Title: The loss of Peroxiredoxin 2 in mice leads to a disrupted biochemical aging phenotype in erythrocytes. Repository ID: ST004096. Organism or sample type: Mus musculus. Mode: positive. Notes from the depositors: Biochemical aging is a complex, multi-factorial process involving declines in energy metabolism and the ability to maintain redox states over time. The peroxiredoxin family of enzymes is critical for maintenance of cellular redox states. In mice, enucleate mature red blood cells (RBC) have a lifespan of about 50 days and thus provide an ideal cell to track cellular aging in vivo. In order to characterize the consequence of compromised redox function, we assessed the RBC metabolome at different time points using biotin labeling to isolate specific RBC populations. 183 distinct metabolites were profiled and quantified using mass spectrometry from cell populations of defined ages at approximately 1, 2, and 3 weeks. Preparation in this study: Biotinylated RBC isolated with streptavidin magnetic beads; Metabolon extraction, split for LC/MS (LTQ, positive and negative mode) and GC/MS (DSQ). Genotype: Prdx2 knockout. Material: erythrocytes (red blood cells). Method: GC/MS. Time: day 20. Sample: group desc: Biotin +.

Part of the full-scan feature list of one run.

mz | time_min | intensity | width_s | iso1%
103.0 | 5.63 | 4.1e5 | 2 | -
281.1 | 5.64 | 3.1e5 | 2 | -
100.1 | 5.70 | 8.8e5 | 1 | 10
174.2 | 5.81 | 5.3e5 | 1 | -
189.1 | 5.99 | 3.1e5 | 2 | -
147.1 | 6.00 | 1.0e6 | 2 | 13
146.4 | 6.00 | 2.8e5 | 2 | -
295.4 | 6.18 | 1.9e6 | 2 | -
292.9 | 6.18 | 6.0e5 | 2 | -
188.4 | 6.18 | 5.3e5 | 2 | -
299.0 | 6.19 | 1.7e8 | 1 | 26
73.0 | 6.19 | 6.9e7 | 1 | 8
314.1 | 6.19 | 2.3e7 | 1 | 25
133.0 | 6.19 | 1.4e7 | 1 | 17
298.0 | 6.19 | 1.3e7 | 1 | -
283.1 | 6.19 | 9.9e6 | 1 | 26
207.1 | 6.19 | 9.0e6 | 1 | 22
211.0 | 6.19 | 8.7e6 | 1 | 14
297.3 | 6.19 | 7.2e6 | 1 | -
147.1 | 6.19 | 6.5e6 | 1 | 17
193.1 | 6.19 | 6.4e6 | 1 | 19
191.0 | 6.19 | 6.0e6 | 1 | -
225.1 | 6.19 | 4.6e6 | 1 | 20
296.4 | 6.19 | 4.5e6 | 1 | -
313.1 | 6.19 | 3.1e6 | 1 | -
131.1 | 6.19 | 2.9e6 | 1 | -
59.1 | 6.19 | 2.1e6 | 1 | 11
192.1 | 6.19 | 2.1e6 | 1 | -
115.0 | 6.19 | 1.9e6 | 1 | -
205.1 | 6.19 | 1.9e6 | 1 | -
189.1 | 6.19 | 1.7e6 | 1 | -
77.0 | 6.19 | 1.7e6 | 1 | -
181.0 | 6.19 | 1.5e6 | 1 | 14
119.0 | 6.19 | 1.4e6 | 1 | -
227.1 | 6.19 | 1.4e6 | 1 | 20
221.1 | 6.19 | 1.3e6 | 1 | -
137.0 | 6.19 | 1.3e6 | 1 | 17
206.2 | 6.19 | 1.2e6 | 2 | -
269.1 | 6.19 | 1.2e6 | 1 | 25
121.0 | 6.19 | 1.1e6 | 1 | -
151.1 | 6.19 | 1.1e6 | 1 | 10
103.0 | 6.19 | 1.1e6 | 1 | -
117.0 | 6.19 | 1.1e6 | 1 | -
210.2 | 6.19 | 1.1e6 | 1 | -
179.0 | 6.19 | 1.0e6 | 1 | -
190.1 | 6.19 | 9.0e5 | 1 | -
177.0 | 6.19 | 8.8e5 | 1 | -
105.0 | 6.19 | 8.7e5 | 1 | -
165.0 | 6.19 | 8.4e5 | 1 | -
282.1 | 6.19 | 8.2e5 | 1 | -
281.3 | 6.19 | 7.3e5 | 1 | -
311.4 | 6.19 | 5.8e5 | 1 | -
163.0 | 6.19 | 5.8e5 | 1 | -
224.1 | 6.19 | 5.7e5 | 1 | -
57.1 | 6.19 | 5.6e5 | 1 | -
58.1 | 6.19 | 5.6e5 | 1 | -
223.1 | 6.19 | 5.5e5 | 1 | -
116.2 | 6.19 | 5.5e5 | 1 | -
118.2 | 6.19 | 5.5e5 | 1 | -
130.3 | 6.19 | 5.5e5 | 2 | -
267.1 | 6.19 | 5.3e5 | 1 | -
183.0 | 6.19 | 5.0e5 | 1 | 23
255.1 | 6.19 | 4.9e5 | 1 | 13
167.0 | 6.19 | 4.9e5 | 1 | 15
120.1 | 6.19 | 4.7e5 | 1 | -
222.1 | 6.19 | 4.6e5 | 1 | -
253.0 | 6.19 | 4.3e5 | 1 | -
178.1 | 6.19 | 4.1e5 | 1 | -
291.1 | 6.19 | 3.7e5 | 1 | -
104.1 | 6.19 | 3.6e5 | 1 | -
123.0 | 6.19 | 3.6e5 | 1 | 10
114.2 | 6.19 | 3.4e5 | 1 | -
87.1 | 6.19 | 3.4e5 | 1 | -
107.0 | 6.19 | 3.4e5 | 1 | -
78.1 | 6.19 | 3.2e5 | 2 | -
197.1 | 6.19 | 3.2e5 | 1 | 20
89.0 | 6.19 | 3.2e5 | 1 | -
268.1 | 6.19 | 3.2e5 | 1 | -
310.8 | 6.19 | 2.9e5 | 2 | -
55.1 | 6.19 | 2.8e5 | 1 | -
91.1 | 6.19 | 3.9e6 | 1 | -
92.1 | 6.19 | 3.0e6 | 1 | 8
72.0 | 6.19 | 2.8e6 | 1 | -
132.1 | 6.19 | 1.3e6 | 1 | -
294.5 | 6.19 | 1.3e6 | 1 | -
162.1 | 6.19 | 1.1e6 | 1 | -
71.2 | 6.19 | 1.0e6 | 1 | -
204.3 | 6.19 | 5.0e5 | 1 | -
145.5 | 6.19 | 4.3e5 | 1 | -
65.0 | 6.19 | 3.7e5 | 1 | -
89.9 | 6.19 | 3.0e5 | 2 | -
70.1 | 6.22 | 7.2e5 | 1 | -
160.2 | 6.22 | 2.8e5 | 1 | -
170.2 | 6.22 | 4.1e5 | 1 | 18
169.6 | 6.23 | 3.0e5 | 1 | -
142.1 | 6.42 | 9.7e5 | 1 | 13
341.1 | 6.45 | 2.5e6 | 1 | 31
429.1 | 6.45 | 1.0e6 | 1 | 43
325.0 | 6.45 | 8.0e5 | 1 | -
326.1 | 6.45 | 3.5e5 | 1 | -
73.0 | 6.46 | 5.1e6 | 1 | 9
147.1 | 6.46 | 1.1e6 | 1 | 16
340.1 | 6.46 | 3.6e5 | 2 | -
146.7 | 6.65 | 3.0e5 | 2 | -
72.1 | 6.74 | 3.2e5 | 1 | -
73.0 | 6.75 | 2.6e6 | 3 | 12
207.1 | 6.75 | 1.6e6 | 2 | 23
295.1 | 6.75 | 3.0e5 | 2 | -
204.2 | 6.90 | 1.7e6 | 1 | 23
218.1 | 6.90 | 1.3e6 | 1 | 24
203.5 | 6.90 | 3.0e5 | 1 | -
73.0 | 6.90 | 2.4e6 | 2 | 9
147.1 | 6.90 | 7.1e5 | 2 | 16
241.1 | 6.91 | 2.3e6 | 1 | 24
240.3 | 6.91 | 4.9e5 | 1 | -
256.2 | 6.91 | 4.7e5 | 1 | -
113.1 | 6.91 | 3.0e5 | 1 | -
216.2 | 7.03 | 4.5e5 | 1 | 10
72.1 | 7.03 | 4.1e5 | 1 | -
75.0 | 7.03 | 2.9e5 | 3 | -
112.1 | 7.09 | 3.7e5 | 1 | -
219.2 | 7.10 | 4.2e5 | 1 | -
218.3 | 7.10 | 3.8e5 | 2 | -
73.0 | 7.10 | 1.1e6 | 2 | 10
117.1 | 7.10 | 2.8e5 | 1 | 9
125.1 | 7.40 | 4.6e5 | 1 | -
126.2 | 7.40 | 5.1e6 | 1 | 7
125.8 | 7.41 | 3.3e6 | 1 | -
75.1 | 7.41 | 3.5e5 | 2 | -
72.1 | 7.74 | 2.9e5 | 1 | -
326.9 | 7.75 | 5.0e5 | 1 | 30
415.1 | 7.75 | 2.9e5 | 1 | 37
73.1 | 7.75 | 2.5e6 | 1 | 8
147.1 | 7.75 | 1.3e6 | 1 | 12
281.1 | 7.75 | 1.2e6 | 1 | 28
92.1 | 7.83 | 3.6e6 | 1 | 11
91.1 | 7.83 | 3.6e6 | 1 | -
73.0 | 7.83 | 1.8e6 | 1 | 11
190.2 | 7.83 | 9.9e5 | 1 | -
147.1 | 7.83 | 7.9e5 | 3 | -
281.1 | 7.83 | 7.1e5 | 1 | -
57.1 | 7.83 | 6.2e5 | 1 | 7
105.1 | 7.83 | 4.0e5 | 1 | 12
282.1 | 7.83 | 3.9e5 | 1 | -
77.0 | 7.83 | 3.6e5 | 2 | -
133.1 | 7.83 | 3.4e5 | 1 | -
65.1 | 7.83 | 3.1e5 | 2 | -
78.0 | 7.83 | 2.8e5 | 1 | -
191.2 | 7.83 | 2.8e5 | 2 | -
73.1 | 7.88 | 1.1e6 | 2 | 12
195.4 | 8.07 | 1.0e6 | 1 | -
196.1 | 8.07 | 8.7e6 | 1 | 17
73.0 | 8.07 | 4.2e6 | 1 | 10
147.2 | 8.07 | 8.5e5 | 1 | 18
72.5 | 8.07 | 6.4e5 | 1 | -
77.0 | 8.07 | 6.1e5 | 1 | 12
270.2 | 8.07 | 5.1e5 | 1 | 30
194.1 | 8.07 | 3.2e5 | 2 | -
195.0 | 8.07 | 4.5e5 | 2 | -
232.1 | 8.11 | 3.9e5 | 1 | 28
156.1 | 8.15 | 3.5e6 | 2 | 15
73.0 | 8.15 | 2.7e6 | 1 | 8
147.1 | 8.15 | 9.5e5 | 2 | 19
230.2 | 8.15 | 3.8e5 | 2 | 18
258.2 | 8.15 | 3.6e5 | 1 | 20
154.8 | 8.15 | 2.9e5 | 2 | -
115.2 | 8.38 | 2.9e5 | 2 | -
73.1 | 8.38 | 5.6e5 | 2 | -
206.6 | 8.62 | 2.8e5 | 3 | -
142.1 | 8.79 | 5.6e5 | 1 | 19
73.0 | 8.82 | 1.3e6 | 2 | -
246.2 | 8.82 | 9.5e5 | 2 | -
247.2 | 8.82 | 3.0e5 | 1 | -
73.1 | 8.91 | 1.1e6 | 1 | 13
355.1 | 8.91 | 5.3e5 | 1 | -
147.1 | 8.91 | 6.7e5 | 1 | -
72.6 | 8.91 | 5.4e5 | 1 | -
281.0 | 8.91 | 3.0e5 | 1 | 19
221.2 | 8.91 | 2.9e5 | 1 | -
451.1 | 9.08 | 4.0e5 | 1 | 28
73.1 | 9.08 | 5.4e5 | 3 | -
92.1 | 9.29 | 3.2e6 | 1 | 7
91.1 | 9.29 | 2.4e6 | 2 | -
218.3 | 9.29 | 7.7e5 | 1 | 22
105.1 | 9.29 | 3.0e5 | 1 | -
73.0 | 9.35 | 4.3e6 | 1 | 10
277.2 | 9.35 | 3.8e6 | 1 | 21
292.3 | 9.35 | 1.6e6 | 1 | 26
57.1 | 9.35 | 8.1e5 | 1 | 8
221.2 | 9.35 | 6.8e5 | 1 | 20
72.2 | 9.35 | 4.1e5 | 1 | -
261.2 | 9.35 | 3.2e5 | 1 | 12
227.2 | 9.56 | 2.8e6 | 1 | 24
147.1 | 9.56 | 2.0e6 | 1 | -
203.1 | 9.56 | 1.5e6 | 1 | 23
317.2 | 9.56 | 6.5e5 | 1 | 28
216.2 | 9.56 | 4.2e5 | 1 | -
148.1 | 9.56 | 4.0e5 | 1 | -
155.0 | 9.56 | 3.0e5 | 1 | -
73.1 | 9.56 | 4.5e6 | 1 | 9
128.1 | 9.56 | 7.3e5 | 1 | -
156.2 | 9.56 | 6.2e5 | 1 | 9
72.3 | 9.56 | 5.0e5 | 2 | -
126.1 | 9.56 | 3.7e5 | 1 | -
211.2 | 9.56 | 3.1e5 | 1 | 21
185.1 | 9.71 | 2.8e5 | 1 | -
73.0 | 9.72 | 1.8e7 | 1 | -
117.0 | 9.72 | 1.5e7 | 1 | 9
75.0 | 9.72 | 1.2e7 | 1 | 8
271.3 | 9.72 | 1.1e7 | 1 | 23
129.0 | 9.72 | 5.8e6 | 1 | 16
132.1 | 9.72 | 3.7e6 | 1 | -
74.2 | 9.72 | 2.7e6 | 1 | -
55.1 | 9.72 | 2.7e6 | 1 | -
145.1 | 9.72 | 2.6e6 | 1 | 16
131.1 | 9.72 | 2.1e6 | 2 | -
72.0 | 9.72 | 1.7e6 | 1 | -
69.1 | 9.72 | 1.3e6 | 1 | -
270.3 | 9.72 | 1.1e6 | 1 | -
57.1 | 9.72 | 8.0e5 | 1 | -
133.1 | 9.72 | 7.6e5 | 1 | -
227.2 | 9.72 | 7.5e5 | 1 | 21
61.1 | 9.72 | 6.3e5 | 1 | 5
56.1 | 9.72 | 5.4e5 | 1 | -
95.1 | 9.72 | 5.3e5 | 1 | -
201.2 | 9.72 | 5.2e5 | 1 | 21
143.2 | 9.72 | 4.7e5 | 1 | -
67.1 | 9.72 | 4.1e5 | 1 | -
98.1 | 9.72 | 3.9e5 | 1 | -
59.1 | 9.72 | 3.6e5 | 1 | -
97.1 | 9.72 | 3.5e5 | 1 | -
83.2 | 9.72 | 3.3e5 | 1 | -
243.3 | 9.72 | 3.2e5 | 1 | -
128.2 | 9.72 | 2.9e5 | 2 | -
144.2 | 9.72 | 2.9e5 | 1 | -
84.1 | 9.72 | 2.9e5 | 1 | -
70.1 | 9.72 | 2.8e5 | 1 | -
131.0 | 9.72 | 1.8e6 | 2 | -
116.1 | 9.72 | 1.4e6 | 1 | -
115.3 | 9.72 | 4.8e5 | 2 | -
68.6 | 9.72 | 4.0e5 | 2 | -
71.1 | 9.72 | 4.0e5 | 2 | -
81.3 | 9.72 | 2.9e5 | 1 | -
299.1 | 9.74 | 6.1e5 | 2 | 19
357.1 | 9.74 | 2.9e5 | 1 | -
253.1 | 9.82 | 5.6e5 | 1 | -
156.1 | 9.84 | 7.7e5 | 1 | 18
73.0 | 9.84 | 1.2e6 | 1 | -
155.2 | 9.84 | 5.0e5 | 1 | -
75.1 | 9.84 | 3.2e5 | 2 | -
73.0 | 9.90 | 8.6e5 | 2 | -
299.1 | 10.02 | 1.8e6 | 1 | -
357.1 | 10.02 | 9.3e5 | 1 | 27
211.1 | 10.02 | 8.7e5 | 1 | 21
301.1 | 10.02 | 5.4e5 | 1 | -
101.1 | 10.02 | 4.9e5 | 1 | -
315.1 | 10.02 | 4.9e5 | 1 | 21
387.2 | 10.02 | 4.7e5 | 1 | 35
224.4 | 10.02 | 4.3e5 | 2 | -
210.1 | 10.02 | 2.8e5 | 1 | -
73.0 | 10.03 | 2.4e7 | 1 | 8
218.2 | 10.03 | 1.9e7 | 1 | 20
226.1 | 10.03 | 8.6e6 | 1 | -
147.1 | 10.03 | 4.4e6 | 1 | 16
228.1 | 10.03 | 3.0e6 | 1 | 22
227.1 | 10.03 | 2.6e6 | 1 | -
217.2 | 10.03 | 2.5e6 | 1 | -
100.1 | 10.03 | 1.9e6 | 1 | -
300.2 | 10.03 | 1.2e6 | 1 | -
225.1 | 10.03 | 1.2e6 | 1 | -
125.0 | 10.03 | 8.9e5 | 1 | 13
133.1 | 10.03 | 5.9e5 | 1 | -
146.1 | 10.03 | 5.7e5 | 1 | -
59.1 | 10.03 | 5.3e5 | 1 | -
302.2 | 10.03 | 4.9e5 | 1 | 30
130.0 | 10.03 | 4.9e5 | 1 | -
131.1 | 10.03 | 4.1e5 | 1 | -
132.1 | 10.03 | 4.0e5 | 1 | -
103.0 | 10.03 | 3.7e5 | 1 | -
215.0 | 10.03 | 3.5e5 | 1 | -
127.0 | 10.03 | 3.0e5 | 1 | -
203.2 | 10.03 | 2.9e5 | 1 | -
72.0 | 10.03 | 1.6e6 | 1 | -
216.5 | 10.03 | 1.1e6 | 1 | -
215.7 | 10.03 | 4.2e5 | 1 | -
99.2 | 10.03 | 3.4e5 | 1 | -
58.1 | 10.03 | 3.1e5 | 1 | -
142.1 | 10.11 | 4.0e5 | 1 | -
73.1 | 10.33 | 5.3e5 | 2 | -
73.0 | 10.50 | 1.7e6 | 1 | 8
92.1 | 10.60 | 3.3e6 | 1 | 10
91.1 | 10.60 | 2.7e6 | 1 | -
246.3 | 10.60 | 4.9e5 | 1 | 25
57.1 | 10.60 | 3.9e5 | 1 | -
105.1 | 10.60 | 3.5e5 | 1 | -
133.2 | 10.60 | 3.0e5 | 2 | -
73.0 | 10.73 | 2.5e6 | 1 | 12
174.1 | 10.73 | 1.4e6 | 1 | -
317.3 | 10.73 | 1.2e6 | 1 | 32
156.2 | 10.73 | 6.7e5 | 1 | 5
147.1 | 10.73 | 4.8e5 | 2 | -
230.2 | 10.73 | 4.1e5 | 1 | 16
175.1 | 10.73 | 3.1e5 | 1 | -
128.2 | 10.73 | 5.5e5 | 1 | -
72.4 | 10.74 | 4.8e5 | 2 | -
73.1 | 10.77 | 6.6e5 | 2 | -
281.1 | 10.77 | 3.4e5 | 2 | 24
73.0 | 11.35 | 2.5e6 | 1 | -
313.3 | 11.35 | 1.6e6 | 1 | 29
117.0 | 11.35 | 1.5e6 | 1 | 13
75.0 | 11.35 | 1.3e6 | 1 | 6
129.1 | 11.35 | 8.9e5 | 1 | 15
132.1 | 11.35 | 6.2e5 | 1 | -
74.1 | 11.35 | 4.1e5 | 1 | -
131.1 | 11.35 | 3.9e5 | 1 | -
145.1 | 11.35 | 3.8e5 | 1 | -
55.1 | 11.36 | 3.1e5 | 1 | -
73.0 | 11.54 | 5.7e5 | 2 | -
274.4 | 11.61 | 1.1e6 | 1 | 24
92.1 | 11.62 | 4.3e6 | 1 | 11
91.1 | 11.62 | 3.5e6 | 1 | -
57.1 | 11.62 | 4.9e5 | 1 | -
133.1 | 11.62 | 4.8e5 | 1 | -
105.1 | 11.62 | 3.9e5 | 1 | -
104.1 | 11.62 | 3.3e5 | 1 | -
55.2 | 11.62 | 3.2e5 | 1 | -
71.1 | 11.62 | 2.8e5 | 1 | -
298.1 | 11.92 | 2.8e5 | 2 | -
73.0 | 11.92 | 1.8e6 | 1 | 7
299.1 | 11.92 | 1.8e6 | 1 | 20
211.1 | 11.92 | 7.0e5 | 1 | 20
297.1 | 11.92 | 6.6e5 | 1 | -
147.1 | 11.92 | 4.5e5 | 2 | -
315.2 | 11.92 | 3.8e5 | 1 | 36
298.3 | 11.92 | 3.7e5 | 1 | -
73.0 | 12.01 | 1.1e6 | 2 | -
147.1 | 12.01 | 5.8e5 | 2 | 18
299.1 | 12.01 | 2.9e5 | 2 | 23
117.1 | 12.06 | 3.1e5 | 1 | 12
75.1 | 12.06 | 5.5e5 | 3 | -
129.0 | 12.06 | 3.2e5 | 1 | 15
117.0 | 12.15 | 1.1e6 | 1 | 12
341.3 | 12.15 | 7.5e5 | 1 | 31
132.0 | 12.15 | 4.4e5 | 1 | -
145.1 | 12.15 | 4.1e5 | 2 | -
55.1 | 12.15 | 3.0e5 | 1 | -
73.0 | 12.15 | 1.7e6 | 1 | -
75.0 | 12.15 | 9.6e5 | 1 | 7
129.1 | 12.15 | 5.6e5 | 1 | -
92.1 | 12.41 | 3.7e6 | 1 | 7
91.1 | 12.41 | 2.6e6 | 1 | -
302.4 | 12.41 | 8.3e5 | 1 | 19
57.1 | 12.41 | 4.7e5 | 1 | -
133.0 | 12.41 | 3.5e5 | 1 | -
105.1 | 12.41 | 3.2e5 | 1 | -
55.1 | 12.41 | 3.1e5 | 1 | -
73.0 | 12.47 | 5.8e5 | 2 | -
147.1 | 12.47 | 4.0e5 | 4 | -
75.0 | 12.59 | 6.1e5 | 2 | -
79.1 | 12.59 | 3.3e5 | 1 | -
206.8 | 13.05 | 4.0e5 | 0 | -
92.1 | 13.06 | 4.3e6 | 1 | 9
91.1 | 13.06 | 2.7e6 | 1 | -
330.3 | 13.06 | 8.0e5 | 1 | 23
57.1 | 13.06 | 7.0e5 | 1 | 5
55.1 | 13.06 | 3.4e5 | 1 | -
133.2 | 13.07 | 4.1e5 | 1 | -
90.4 | 13.07 | 3.3e5 | 2 | -
206.6 | 13.51 | 2.9e5 | 1 | -
206.5 | 13.94 | 3.7e5 | 1 | -
206.5 | 14.14 | 4.0e5 | 3 | -
206.4 | 14.29 | 2.8e5 | 2 | -
206.5 | 14.36 | 4.6e5 | 1 | -
206.2 | 14.46 | 2.8e5 | 6 | -
206.4 | 14.59 | 4.2e5 | 5 | -
72.5 | 14.61 | 3.0e5 | 3 | -
133.1 | 14.65 | 3.4e5 | 1 | -
373.2 | 14.70 | 7.4e5 | 2 | -
333.3 | 14.71 | 2.5e6 | 1 | 31
374.4 | 14.71 | 1.8e6 | 1 | 35
359.4 | 14.71 | 1.5e6 | 1 | 21
373.5 | 14.71 | 1.3e6 | 1 | -
76.1 | 14.71 | 1.2e6 | 2 | -
165.2 | 14.71 | 1.1e6 | 2 | -
125.2 | 14.71 | 1.1e6 | 2 | -
150.2 | 14.71 | 8.8e5 | 2 | -
261.3 | 14.71 | 8.4e5 | 2 | 19
332.4 | 14.71 | 7.9e5 | 1 | -
113.1 | 14.71 | 7.8e5 | 2 | -
124.2 | 14.71 | 7.3e5 | 2 | -
358.3 | 14.71 | 7.0e5 | 1 | -
218.3 | 14.71 | 6.9e5 | 2 | -
139.2 | 14.71 | 6.9e5 | 1 | -
164.2 | 14.71 | 6.6e5 | 2 | -
221.3 | 14.71 | 6.0e5 | 2 | 26
126.1 | 14.71 | 6.0e5 | 2 | -
166.2 | 14.71 | 5.8e5 | 2 | -
153.2 | 14.71 | 5.8e5 | 2 | -
152.2 | 14.71 | 5.5e5 | 2 | -
167.2 | 14.71 | 5.3e5 | 1 | -
